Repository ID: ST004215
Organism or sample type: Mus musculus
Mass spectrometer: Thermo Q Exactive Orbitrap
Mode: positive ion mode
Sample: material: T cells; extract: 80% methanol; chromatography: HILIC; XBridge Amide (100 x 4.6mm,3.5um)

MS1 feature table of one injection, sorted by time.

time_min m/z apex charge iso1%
12.72 595.9299 4.2e5 - -
12.72 78.9556 2.9e5 - -
12.72 274.9357 2.1e5 - -
12.72 395.4099 2.1e5 1 24
12.72 104.9893 1.9e5 - -
12.72 247.0036 1.5e5 - -
12.72 226.9302 1.3e5 - -
12.72 121.0646 9.7e4 - -
12.72 146.1585 9.5e4 - -
12.72 679.9106 9.5e4 - -
12.72 186.9120 7.7e4 - -
12.72 212.9355 7.6e4 - -
12.72 426.9892 7.3e4 - -
12.72 262.9815 6.8e4 - -
12.72 329.0064 6.6e4 - -
12.72 450.0175 6.1e4 - -
12.72 274.9098 5.2e4 - -
12.72 250.8913 5.2e4 - -
12.72 344.9835 4.9e4 - -
12.72 526.8828 4.2e4 - -
12.72 215.2227 3.9e4 - -
12.72 248.9122 3.9e4 - -
12.72 332.8941 3.8e4 - -
12.72 80.9537 2.6e4 - -
12.75 188.1755 4.4e5 - -
12.75 112.0869 2.0e5 - -
12.75 147.1621 1.9e5 - -
12.75 222.0047 1.7e5 - -
12.75 206.0271 1.5e5 - -
12.75 380.8996 1.2e5 - -
12.75 146.1591 9.8e4 - -
12.75 589.9229 8.6e4 - -
12.75 318.8994 8.2e4 - -
12.75 146.9253 7.8e4 - -
12.75 106.0862 6.0e4 - -
12.75 213.2070 5.6e4 - -
12.75 422.0350 5.5e4 - -
12.75 655.9376 5.3e4 - -
12.75 617.9094 4.6e4 - -
12.75 292.8757 3.8e4 - -
12.75 252.9281 3.8e4 - -
12.75 174.1599 3.7e4 - -
12.75 245.2332 3.7e4 - -
12.75 226.9043 3.6e4 - -
12.75 442.8999 3.2e4 - -
12.75 139.0974 3.1e4 - -
12.78 428.0359 8.3e4 - -
12.78 358.9178 7.6e4 - -
12.78 312.8915 4.8e4 - -
12.78 168.1129 2.7e4 - -
12.81 74.0964 4.4e5 - -
12.81 142.9480 1.2e5 - -
12.81 184.9197 1.1e5 - -
12.81 112.1120 9.0e4 - -
12.81 146.1706 8.4e4 - -
12.81 217.1042 6.2e4 - -
12.81 611.9030 5.8e4 - -
12.81 270.8941 5.0e4 - -
12.81 424.1012 3.1e4 - -
12.81 334.8733 2.0e4 - -
12.86 313.1111 1.1e5 - -
12.86 137.0649 2.2e4 - -
12.89 291.1293 2.6e5 - -
12.89 136.9399 1.5e5 - -
12.89 146.1713 6.8e4 - -
12.89 118.0819 6.3e4 - -
12.89 226.1546 6.2e4 - -
12.89 73.0841 5.4e4 - -
12.89 132.0613 2.0e4 - -
12.92 466.0130 4.6e4 - -
12.92 96.0636 2.5e4 - -
12.92 228.9094 1.8e4 - -
12.98 426.0068 3.7e4 - -
13.00 132.0967 2.9e5 - -
13.00 132.0917 4.9e4 - -
13.00 140.0015 3.1e4 - -
13.00 140.0687 2.1e4 - -
13.03 132.0971 2.8e5 - -
13.03 118.0819 6.9e4 - -
13.03 118.0826 6.7e4 - -
13.03 229.1907 5.5e4 - -
13.03 166.0788 3.4e4 - -
13.03 278.0632 2.4e4 - -
13.03 553.9507 2.2e4 - -
13.03 142.1224 1.9e4 - -
13.06 181.0282 3.5e5 1 8
13.06 545.9585 1.8e5 1 16
13.06 404.0246 9.6e4 - -
13.06 546.9984 5.3e4 1 38
13.06 631.0181 5.3e4 - -
13.06 246.1556 3.8e4 - -
13.06 130.1057 3.7e4 - -
13.06 276.1337 2.9e4 - -
13.06 84.0573 2.9e4 - -
13.06 166.0803 2.7e4 - -
13.06 261.1231 2.1e4 - -
13.06 199.0388 2.1e4 - -
13.06 166.0544 2.0e4 - -
13.09 115.1229 3.1e5 - -
13.09 570.9978 2.6e5 1 24
13.09 567.9409 1.3e5 - -
13.09 589.9916 9.2e4 - -
13.09 285.1552 6.7e4 - -
13.09 202.1799 2.8e4 - -
13.09 589.0081 2.8e4 - -
13.09 132.0885 2.3e4 - -
13.09 148.0602 2.2e4 - -
13.09 135.0802 2.0e4 - -
13.09 218.2111 2.0e4 - -
13.09 229.1180 1.8e4 - -
13.12 173.0782 3.7e4 - -
13.12 180.0765 2.2e4 - -
13.12 649.9399 2.1e4 - -
13.12 146.0922 1.8e4 - -
13.15 91.0582 4.8e4 - -
13.15 138.9382 3.0e4 - -
13.15 227.0693 3.0e4 - -
13.15 77.0709 2.4e4 - -
13.20 79.0290 1.1e5 - -
13.20 174.0759 1.8e4 - -
13.23 528.9395 2.2e5 1 11
13.23 241.0492 1.5e5 - -
13.23 222.0546 1.2e5 - -
13.23 200.0227 9.1e4 - -
13.23 744.0805 8.0e4 - -
13.23 550.9216 7.6e4 - -
13.23 132.1188 6.2e4 - -
13.23 566.8950 5.4e4 - -
13.23 569.9528 3.6e4 - -
13.23 572.9024 2.9e4 - -
13.23 208.0748 2.5e4 - -
13.23 140.0701 1.9e4 - -
13.26 393.2852 1.5e5 1 23
13.26 104.1069 7.0e4 - -
13.26 166.0515 4.7e4 - -
13.26 186.0159 3.5e4 - -
13.26 588.8764 2.5e4 - -
13.26 118.1007 1.8e4 - -
13.26 132.0775 1.8e4 - -
13.29 94.0525 3.5e4 - -
13.29 131.0896 3.3e4 - -
13.29 308.0904 2.7e4 - -
13.29 200.1391 1.7e4 - -
13.32 156.1493 2.1e4 - -
13.32 104.0528 1.8e4 - -
13.35 455.0801 1.5e5 - -
13.35 133.0604 3.1e4 - -
13.38 444.0308 1.7e5 1 13
13.38 118.0826 7.0e4 - -
13.38 146.1710 5.5e4 - -
13.38 477.0618 3.4e4 - -
13.38 435.3151 1.9e4 - -
13.38 308.2174 1.8e4 - -
13.41 132.0837 5.8e4 - -
13.41 132.1425 2.8e4 - -
13.41 228.2320 2.0e4 - -
13.41 396.4133 2.0e4 - -
13.41 153.0656 1.8e4 - -
13.43 177.1020 1.9e4 - -
13.46 243.2063 3.4e4 - -
13.46 155.1541 2.5e4 - -
13.52 427.0946 3.8e4 - -
13.55 230.1396 4.6e5 - -
13.55 484.9748 4.2e5 1 11
13.55 635.1395 1.7e5 - -
13.55 236.1488 1.6e5 - -
13.55 615.1536 1.2e5 - -
13.55 184.1078 6.8e4 - -
13.55 170.0923 4.4e4 - -
13.55 651.1135 4.2e4 - -
13.55 583.9912 3.6e4 - -
13.55 224.0878 2.9e4 - -
13.58 132.0968 2.8e5 - -
13.58 156.0766 2.5e5 1 8
13.58 522.9312 1.9e5 1 13
13.58 519.0284 1.5e5 - -
13.58 547.9717 1.0e5 1 28
13.58 544.9135 8.8e4 - -
13.58 564.9971 8.4e4 - -
13.58 231.1237 4.5e4 - -
13.58 102.0661 2.8e4 - -
13.58 599.9784 2.7e4 - -
13.58 175.1188 2.2e4 - -
13.58 186.1123 2.0e4 - -
13.58 182.1368 1.9e4 - -
13.58 230.1578 1.8e4 - -
13.60 523.9697 1.1e5 1 20
13.60 131.0814 7.5e4 - -
13.60 132.0845 6.6e4 - -
13.60 467.9963 3.8e4 - -
13.60 207.0873 3.1e4 - -
13.60 197.0918 2.3e4 - -
13.60 501.9637 2.0e4 - -
13.60 124.0757 1.8e4 - -
13.63 247.1661 5.8e4 - -
13.63 636.1427 4.8e4 - -
13.63 114.0661 3.9e4 - -
13.63 616.1566 3.6e4 - -
13.63 67.0291 2.7e4 - -
13.63 225.1343 2.4e4 - -
